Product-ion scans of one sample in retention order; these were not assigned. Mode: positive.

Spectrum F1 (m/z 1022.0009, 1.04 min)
107.964|6
108.001|7
475.436|10
766.745|18
770.127|9
784.955|9
912.623|11
922.014|7
929.292|5
929.783|10
944.005|100
944.147|7
944.784|5
944.826|8
944.994|48
945.114|6
945.993|11
948.862|6
949.696|10
956.325|9
973.666|7

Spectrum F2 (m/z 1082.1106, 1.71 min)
144.079|100
145.081|12
147.986|8
161.106|67
162.113|27
163.120|11
484.198|6
508.107|5
760.860|10
855.692|9
857.794|7
868.676|14
922.022|16
943.984|12
949.389|5
1058.922|4

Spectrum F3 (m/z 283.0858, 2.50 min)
88.948|20
134.940|22
136.063|100
145.011|14
157.037|17
171.916|19
179.948|21
198.927|16
206.884|16
211.058|15
212.936|22
215.052|21
216.924|16
229.992|14
234.892|18
244.926|22
258.875|15
260.000|14
262.927|30
267.078|15
271.904|22
280.946|24

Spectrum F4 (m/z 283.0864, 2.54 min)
95.084|7
109.100|10
119.036|17
121.104|9
123.087|7
136.062|100
137.066|7
152.951|8
156.009|8
170.938|7
183.179|9
188.966|8
198.946|10
205.960|9
221.950|7
234.937|10
240.154|7
241.198|9
252.950|8
260.921|7
269.030|8
269.912|8

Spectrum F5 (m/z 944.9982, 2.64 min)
277.113|39
395.486|48
470.338|36
534.482|53
728.119|60
844.644|33
927.522|26
944.987|100

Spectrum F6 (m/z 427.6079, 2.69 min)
112.052|18
113.051|10
135.980|9
136.062|100
137.067|12
152.052|9
164.925|9
192.076|19
216.088|23
217.087|18
256.909|10
290.053|10
302.029|10
315.067|12
324.247|9
332.069|14
332.375|11
334.988|10
342.059|12
356.057|11
357.218|9
396.908|9

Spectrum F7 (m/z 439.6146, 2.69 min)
119.034|8
136.061|100
136.094|7
137.066|9
152.057|7
175.032|7
216.088|26
305.160|7
314.082|11
314.199|10
331.211|7
332.080|12
333.079|8
342.180|7
354.242|7
370.010|7
373.072|7
379.019|6
385.954|8
389.988|6
437.159|8
437.288|7

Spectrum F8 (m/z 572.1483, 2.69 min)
112.051|18
127.048|8
135.026|10
136.063|11
145.050|11
152.057|100
187.926|5
207.082|17
227.115|9
244.131|8
299.069|4
313.201|6
346.016|5
386.087|7
406.051|7
434.936|6
453.906|5
488.869|7
510.061|5
528.307|5
555.124|7
569.280|4

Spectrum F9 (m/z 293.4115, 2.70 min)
101.952|9
112.051|12
115.961|11
117.996|14
120.081|12
130.084|11
136.061|100
137.062|32
155.108|8
156.076|10
156.945|13
157.104|13
159.089|11
161.149|11
164.902|12
168.969|10
176.119|10
180.910|12
189.123|8
247.964|8
267.976|11
274.245|11

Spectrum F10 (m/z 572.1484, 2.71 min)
109.050|17
135.030|16
136.063|19
152.057|100
186.167|14
199.101|14
207.077|35
209.088|19
248.077|17
290.048|15
322.111|15
327.996|27
341.404|21
356.196|14
399.899|13
426.852|14
435.314|20
437.330|17
440.870|14
477.269|18
525.626|15
526.813|16

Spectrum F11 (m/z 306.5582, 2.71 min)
91.053|29
110.069|39
136.062|99
136.092|27
136.926|33
149.019|31
152.057|100
158.973|30
174.117|30
178.132|33
195.119|31
207.101|35
228.945|28
229.961|29
233.938|41
234.919|41
238.972|30
248.912|31
254.931|33
264.900|27
265.980|94
280.976|29

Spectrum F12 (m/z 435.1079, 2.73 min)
101.071|7
126.066|7
127.033|10
129.097|12
136.062|100
137.066|7
175.080|9
197.171|7
216.087|8
219.004|10
252.109|8
321.126|8
324.190|10
332.045|7
332.077|10
345.051|8
353.933|8
379.825|9
393.245|11
413.112|8
414.253|7
415.210|8

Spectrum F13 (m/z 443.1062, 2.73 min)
95.051|18
127.058|23
136.061|100
152.055|100
153.057|18
169.088|15
207.075|15
216.089|16
233.068|16
239.086|18
242.154|17
258.142|18
295.086|14
346.012|15
361.001|18
363.281|16
367.027|14
380.023|18
385.216|16
388.935|14
407.054|15
430.733|14

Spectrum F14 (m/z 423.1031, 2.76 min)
112.050|40
120.076|23
136.061|100
137.066|17
149.046|18
161.058|16
187.062|15
201.125|15
247.125|14
267.140|17
284.201|14
303.861|16
305.052|14
308.192|15
325.951|15
326.372|21
331.059|19
331.899|17
343.227|17
347.253|15
361.943|17
403.177|17

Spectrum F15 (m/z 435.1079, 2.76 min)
133.983|13
136.062|100
137.062|18
140.098|11
189.084|13
216.090|22
222.128|12
299.895|12
305.056|14
322.683|22
322.979|11
341.143|12
348.895|12
364.401|14
365.895|12
373.906|12
379.383|11
385.094|14
401.257|12
407.910|17
412.040|12
424.187|13

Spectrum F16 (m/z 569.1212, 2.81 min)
115.038|15
127.051|17
149.032|15
152.052|15
156.078|14
233.083|15
247.068|100
251.092|16
262.135|14
273.155|17
300.202|17
308.930|17
334.381|17
345.046|35
345.202|14
356.129|14
425.114|17
441.468|18
448.719|14
516.056|20
527.759|16
546.470|15

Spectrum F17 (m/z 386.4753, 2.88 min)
130.106|76
136.078|88
144.119|89
152.076|85
156.071|76
183.147|79
195.111|77
209.145|83
241.130|76
242.070|84
243.093|83
248.943|84
270.835|83
276.921|100
288.911|88
327.207|77
335.058|91
344.703|89
352.689|81
361.217|80
373.256|84
384.767|77

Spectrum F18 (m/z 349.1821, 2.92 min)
122.056|11
134.100|12
136.071|16
146.121|16
156.078|12
159.099|16
190.999|12
202.929|11
204.048|12
206.989|15
207.113|12
222.119|10
230.034|10
231.055|14
238.086|8
238.188|13
244.159|9
281.149|13
306.890|11
316.114|13
330.125|11
349.184|100

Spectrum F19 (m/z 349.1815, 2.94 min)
101.946|9
112.093|11
122.043|11
129.100|9
129.995|8
136.071|8
140.015|8
154.989|10
158.091|9
173.037|10
187.931|8
189.029|8
198.099|9
210.882|8
232.142|8
234.901|11
243.174|10
256.058|10
268.296|9
273.129|8
323.896|12
349.182|100

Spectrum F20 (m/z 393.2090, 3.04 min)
105.068|16
110.069|16
128.103|14
130.052|18
136.087|13
141.103|15
145.059|15
149.023|16
165.103|13
189.092|15
207.110|13
207.150|18
228.112|14
254.938|14
261.140|13
277.146|17
281.143|15
293.124|15
336.801|19
344.352|15
353.268|14
393.209|100

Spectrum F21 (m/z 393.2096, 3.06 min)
136.074|13
146.118|14
178.884|13
180.910|11
185.167|14
186.945|12
187.097|13
201.125|11
207.121|11
211.003|12
217.886|14
238.882|11
250.137|12
254.052|13
288.863|11
294.191|12
306.075|12
330.885|16
336.837|12
342.136|12
365.237|14
393.210|100

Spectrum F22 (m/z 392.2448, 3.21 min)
116.069|17
120.083|12
139.005|11
149.024|18
157.104|11
167.040|14
172.094|17
247.191|10
285.713|11
290.744|13
295.976|11
305.682|19
312.698|12
320.720|12
320.905|12
321.211|11
334.191|14
339.238|11
343.729|30
371.179|11
386.246|11
392.248|100

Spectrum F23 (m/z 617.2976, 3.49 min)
149.056|14
219.110|14
229.150|14
349.177|13
443.222|12
468.786|14
480.802|13
486.742|14
490.088|12
498.771|14
522.464|16
528.312|13
529.763|14
534.284|13
535.799|13
544.269|14
562.959|14
573.290|14
602.251|17
608.285|15
608.790|30
617.303|100

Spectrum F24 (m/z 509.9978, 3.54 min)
116.070|10
171.117|18
229.153|15
230.155|13
269.144|10
284.197|100
285.198|15
339.253|9
369.276|14
369.302|11
370.689|9
371.862|11
380.089|13
392.090|11
397.278|10
397.466|11
418.009|13
419.129|9
420.034|10
432.115|13
467.792|12
469.153|14

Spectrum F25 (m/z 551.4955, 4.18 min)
189.068|16
215.058|12
277.183|22
278.181|18
295.196|16
333.948|11
336.122|11
347.907|13
351.217|100
352.219|10
364.216|12
369.225|44
373.229|10
386.686|16
422.373|10
431.186|12
451.489|17
481.278|12
507.484|24
510.003|15
518.215|10
537.496|10

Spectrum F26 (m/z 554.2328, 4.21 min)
111.044|22
137.059|19
138.062|20
197.126|17
231.188|19
241.146|17
247.181|23
249.187|43
257.100|23
267.137|22
277.179|100
278.176|21
283.913|19
321.187|19
346.950|17
351.215|45
352.214|24
365.221|18
369.228|26
393.845|18
395.411|25
423.925|20

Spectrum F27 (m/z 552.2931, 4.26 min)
95.034|7
107.967|8
115.962|7
178.071|9
184.073|100
185.078|13
216.171|7
249.188|14
276.888|8
319.168|7
350.216|7
350.857|8
350.890|7
387.414|7
392.886|7
429.875|7
436.860|9
437.342|7
437.750|8
461.733|7
473.477|8
525.804|7

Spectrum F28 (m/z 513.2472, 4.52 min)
120.080|71
121.084|16
159.091|29
160.078|26
175.085|16
202.082|100
203.091|17
215.160|14
219.111|16
220.122|17
226.887|16
236.147|18
266.113|16
267.156|17
268.149|19
281.113|15
298.890|18
311.141|17
385.884|15
410.825|16
428.877|16
511.244|17

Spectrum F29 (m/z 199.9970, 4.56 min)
96.943|21
101.943|16
114.949|20
118.937|28
122.948|100
128.060|21
131.975|24
140.962|35
152.947|17
156.973|22
158.913|17
158.971|34
159.974|19
164.871|15
168.967|32
174.969|22
174.988|15
176.986|20
183.915|24
187.122|20
189.090|16
194.989|18

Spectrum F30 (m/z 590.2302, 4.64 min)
104.105|10
120.081|10
125.020|9
135.962|8
161.176|9
178.129|9
207.997|14
277.181|16
278.181|9
279.181|8
292.123|9
300.143|9
314.164|8
351.214|9
405.225|100
405.991|8
406.225|26
467.791|9
479.197|9
575.288|9
587.322|9
590.229|12

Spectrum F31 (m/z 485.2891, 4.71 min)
137.055|27
195.108|35
237.148|26
257.053|39
320.246|43
332.948|32
337.249|74
338.268|29
348.055|41
350.357|40
351.051|32
368.088|30
370.240|30
377.173|34
404.801|27
412.281|100
413.281|38
430.296|67
437.530|30
462.961|35
470.280|28
476.283|31

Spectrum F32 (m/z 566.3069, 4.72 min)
101.069|6
104.103|7
156.086|7
166.061|5
183.883|6
184.073|100
185.075|11
205.076|6
243.177|5
251.143|6
258.107|6
277.178|20
309.210|5
351.220|12
352.205|5
389.151|5
408.312|5
409.181|6
436.062|5
459.555|5
522.291|5
566.304|8

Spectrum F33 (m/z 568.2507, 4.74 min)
106.046|13
184.074|21
189.057|8
196.035|9
205.201|8
220.932|8
230.046|8
231.179|12
249.181|16
262.938|8
265.143|7
277.179|100
278.182|19
295.189|13
340.798|7
351.215|54
352.223|20
353.216|11
364.219|8
425.906|9
431.187|7
435.040|9

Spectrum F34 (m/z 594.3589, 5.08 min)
104.103|18
107.964|23
137.058|26
151.070|20
187.141|18
221.154|18
259.207|40
277.236|21
286.848|20
305.208|89
306.216|58
321.130|18
349.870|18
379.248|100
379.329|23
393.135|16
393.241|18
411.276|23
412.281|21
467.933|20
587.718|17
594.365|39

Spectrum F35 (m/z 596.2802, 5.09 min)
104.108|18
132.103|16
137.060|28
138.061|15
173.029|18
193.119|15
231.049|17
259.205|27
277.217|31
291.163|18
305.211|100
351.189|19
379.246|57
380.255|63
392.240|22
411.274|24
432.210|16
446.816|20
464.380|20
466.230|15
576.373|15
594.361|51

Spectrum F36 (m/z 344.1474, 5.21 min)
98.978|30
147.027|25
151.070|23
156.034|100
157.040|28
174.036|25
182.031|34
186.901|24
189.947|28
203.020|36
209.045|32
212.033|27
226.983|26
230.055|27
237.065|72
261.026|25
263.121|72
263.936|27
293.052|29
311.064|37
333.108|24
344.148|54

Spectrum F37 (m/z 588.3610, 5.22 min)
125.096|13
155.100|17
184.073|100
236.156|15
255.123|17
265.095|23
270.190|13
277.117|13
283.082|15
291.243|18
316.857|20
316.957|15
322.966|15
343.094|14
368.917|16
371.935|15
409.979|16
455.226|13
471.358|17
501.285|14
508.902|15
511.014|17

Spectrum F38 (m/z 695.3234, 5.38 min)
129.105|13
237.010|13
267.156|13
283.165|13
288.921|17
334.148|12
381.145|13
381.813|15
415.173|14
443.214|12
461.395|17
465.294|15
498.064|14
515.021|16
515.912|19
520.819|12
529.726|13
530.684|20
534.275|14
615.871|13
635.383|14
695.330|100

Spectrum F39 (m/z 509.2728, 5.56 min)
129.051|6
140.041|6
165.093|8
181.097|7
263.102|6
265.169|8
284.059|8
290.126|9
321.162|6
328.904|6
329.150|7
338.274|9
355.291|6
367.195|6
377.853|9
379.903|8
404.805|6
420.310|6
427.452|7
431.233|7
449.799|7
509.271|100

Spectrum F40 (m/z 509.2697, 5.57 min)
111.004|8
121.100|8
159.192|8
186.043|7
197.037|9
198.086|9
225.054|7
245.919|7
246.135|9
263.122|18
270.819|8
288.996|10
304.000|8
321.130|8
353.191|7
377.239|10
400.963|12
430.329|7
446.841|8
483.831|9
507.258|8
509.271|100

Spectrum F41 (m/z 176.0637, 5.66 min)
100.994|21
101.952|19
107.083|16
116.953|21
121.028|100
121.060|6
121.134|7
124.980|29
126.967|23
132.997|21
134.091|15
138.964|22
149.056|15
150.059|21
153.940|15
153.957|18
157.037|15
160.101|21

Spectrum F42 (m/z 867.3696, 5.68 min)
107.964|15
218.922|17
237.930|15
347.135|13
348.798|15
426.880|15
437.188|17
451.291|17
452.284|13
452.339|17
453.164|100
453.233|22
454.172|49
455.158|13
617.101|13
647.910|14
649.781|14
657.137|13
673.543|22
702.777|13
705.967|13
843.263|13

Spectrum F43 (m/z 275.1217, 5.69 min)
95.085|14
97.028|15
98.974|15
101.006|11
107.087|12
112.991|10
118.027|20
119.020|13
119.085|19
131.001|100
133.101|10
147.029|26
149.012|55
156.036|58
158.997|24
173.011|18
177.006|14
191.023|10
195.018|12
203.021|19
209.052|10
211.064|9

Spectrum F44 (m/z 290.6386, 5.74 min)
104.106|53
112.989|38
117.069|14
124.999|86
136.930|12
162.944|24
165.036|14
166.063|30
167.040|13
173.034|14
180.958|20
181.026|31
182.026|12
184.073|100
192.958|17
195.064|14
210.966|29
240.099|94
241.103|13
251.091|15
255.090|15
258.047|14

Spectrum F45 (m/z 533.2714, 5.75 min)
134.988|9
184.070|23
189.155|7
227.091|11
239.206|9
245.068|7
269.138|8
274.005|10
277.143|7
278.692|10
282.894|10
287.060|9
291.144|11
293.056|7
303.119|8
307.149|8
321.098|8
331.349|10
351.039|8
437.979|8
449.284|7
533.274|100

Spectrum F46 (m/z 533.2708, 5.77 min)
119.082|3
129.099|3
147.034|3
184.073|5
185.040|5
194.099|5
203.060|2
238.038|3
254.939|3
281.113|3
286.053|3
293.063|3
311.061|2
313.149|3
335.186|3
358.405|3
393.175|3
417.041|2
447.284|3
463.056|2
472.842|2
533.272|100

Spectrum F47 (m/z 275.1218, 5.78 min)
95.011|20
97.030|29
99.986|16
105.070|29
112.991|37
131.001|100
132.000|22
147.031|19
147.114|21
149.009|30
154.944|17
156.036|44
166.082|16
168.058|16
181.087|15
191.024|27
203.024|32
212.948|18
215.178|17
219.019|20
233.027|17
245.093|22

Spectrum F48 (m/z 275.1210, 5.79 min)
97.028|25
98.976|34
100.992|13
110.013|13
118.030|13
119.037|10
119.087|36
131.001|90
132.025|15
140.984|11
147.030|36
149.012|100
156.036|77
158.995|27
165.040|11
167.019|15
175.151|14
177.005|12
191.023|31
201.008|11
203.024|19
233.033|16

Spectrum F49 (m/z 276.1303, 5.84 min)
104.107|26
105.074|27
112.992|42
117.015|25
118.025|29
119.087|24
128.020|31
131.002|73
149.012|25
156.037|100
158.993|30
164.121|24
177.005|31
184.074|37
193.975|68
204.931|24
210.981|24
212.945|34
214.912|26
233.030|29
235.182|28
258.037|25

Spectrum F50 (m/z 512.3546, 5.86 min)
73.916|14
104.107|43
105.072|14
107.083|15
132.100|43
134.105|16
139.007|16
142.024|17
161.073|18
162.138|26
178.105|14
195.086|17
195.117|17
231.216|17
243.013|16
276.120|15
277.153|15
277.209|15
310.860|17
364.823|18
510.318|17
512.359|100

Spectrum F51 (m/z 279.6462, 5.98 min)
104.101|17
112.991|18
124.998|38
135.075|19
139.031|24
149.037|18
151.072|19
158.040|20
166.064|18
180.955|37
181.025|21
181.087|17
184.071|100
184.094|43
185.078|18
192.968|20
210.964|44
216.951|23
218.981|17
235.961|20
240.099|62
250.107|36

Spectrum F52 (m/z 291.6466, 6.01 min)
97.067|15
99.966|13
105.072|12
112.992|15
117.997|18
118.921|12
125.000|45
149.032|14
162.945|20
166.063|22
167.049|13
168.042|15
180.955|22
181.027|21
184.073|100
185.072|22
205.050|14
211.096|14
239.098|14
240.100|55
243.085|13
244.019|14

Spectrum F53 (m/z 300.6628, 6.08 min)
104.107|100
112.989|59
116.071|38
132.103|79
133.101|33
136.930|36
162.946|38
175.096|28
184.075|95
190.147|46
192.959|33
199.143|35
219.075|35
228.981|28
231.020|29
234.132|57
237.007|28
240.032|26
240.098|45
252.992|26
262.922|31
270.275|33

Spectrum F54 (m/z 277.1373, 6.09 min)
95.084|21
99.985|28
100.978|23
107.015|20
109.022|20
109.100|21
110.017|25
120.029|23
122.050|25
131.001|100
133.033|26
135.077|20
146.078|23
147.029|26
156.036|58
167.038|20
173.009|22
188.968|21
191.023|41
234.039|22
240.112|23
252.938|21

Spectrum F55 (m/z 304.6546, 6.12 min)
104.106|18
112.993|23
118.917|12
125.000|62
131.001|14
136.932|27
158.031|11
162.949|15
166.061|15
180.960|23
181.027|17
184.073|100
185.076|20
192.956|29
198.966|12
210.967|16
222.018|12
240.099|95
241.102|18
251.089|12
254.990|10
296.057|14

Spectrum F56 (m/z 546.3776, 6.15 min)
91.062|9
93.067|18
111.078|10
125.009|9
155.006|11
157.104|8
184.072|32
185.078|13
260.119|8
330.278|9
340.097|15
355.348|8
357.211|9
363.283|45
364.292|15
391.239|9
414.197|12
445.185|10
445.269|10
481.496|8
527.261|8
546.378|100

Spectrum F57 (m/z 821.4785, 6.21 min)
210.091|15
289.152|100
289.974|13
290.159|23
291.165|16
303.154|11
307.166|25
317.177|17
379.155|14
430.903|11
505.863|15
518.315|14
552.343|13
555.312|12
556.242|12
556.331|12
588.472|17
660.289|11
775.229|13
779.063|20
779.479|12
783.073|12

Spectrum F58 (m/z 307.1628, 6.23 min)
91.053|31
101.958|36
104.105|60
105.111|38
112.017|34
112.990|79
118.919|48
125.001|30
128.981|30
136.930|47
139.033|32
149.012|30
152.957|29
154.939|54
162.946|48
163.013|64
163.036|29
180.957|48
184.073|100
192.956|46
198.968|46
216.976|30

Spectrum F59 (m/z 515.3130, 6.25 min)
99.045|18
104.107|43
204.046|15
249.160|16
330.101|19
353.382|20
401.190|16
405.134|14
407.883|17
425.099|16
445.887|16
446.888|18
456.230|14
457.165|14
459.250|100
468.903|17
471.229|17
485.795|18
486.348|18
496.335|14
506.280|18
513.335|15

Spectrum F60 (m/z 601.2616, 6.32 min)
144.081|7
235.933|6
270.990|6
279.913|7
288.992|6
289.162|7
289.913|7
290.001|9
306.999|6
335.215|6
366.125|8
373.249|8
377.247|7
378.024|6
379.209|7
394.259|7
459.253|6
527.166|6
555.280|7
598.250|10
599.341|9
601.262|100

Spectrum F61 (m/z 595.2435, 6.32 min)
184.064|12
206.964|11
264.968|24
282.979|36
283.022|12
283.984|12
293.063|10
300.993|27
314.990|10
327.186|11
331.206|13
357.020|13
357.159|11
357.230|13
375.023|24
377.023|11
387.248|11
418.994|11
509.213|11
535.213|11
577.218|11
595.248|100

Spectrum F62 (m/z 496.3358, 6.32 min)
104.105|14
123.037|18
124.998|16
125.132|16
127.040|15
151.077|17
184.073|100
202.063|16
236.147|42
287.091|15
289.141|13
305.129|14
323.402|16
366.890|15
382.055|18
401.677|18
412.247|14
420.172|16
456.043|16
478.310|21
478.384|15
494.311|14

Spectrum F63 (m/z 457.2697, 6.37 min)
145.999|5
176.991|22
195.000|3
266.284|8
267.281|4
284.290|8
337.267|5
364.970|4
382.975|6
399.224|12
417.236|100
418.244|4
420.287|3
433.200|4
434.197|3
438.300|4
442.276|3
451.206|6

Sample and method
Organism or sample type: Acropora yongei
Mass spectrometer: maXis
Preparation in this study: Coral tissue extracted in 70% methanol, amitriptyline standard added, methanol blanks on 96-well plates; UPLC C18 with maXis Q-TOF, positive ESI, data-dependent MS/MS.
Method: C18 UPLC, positive ESI, maXis Q-TOF
Material: coral tissue extract
Extract: 70% methanol
Data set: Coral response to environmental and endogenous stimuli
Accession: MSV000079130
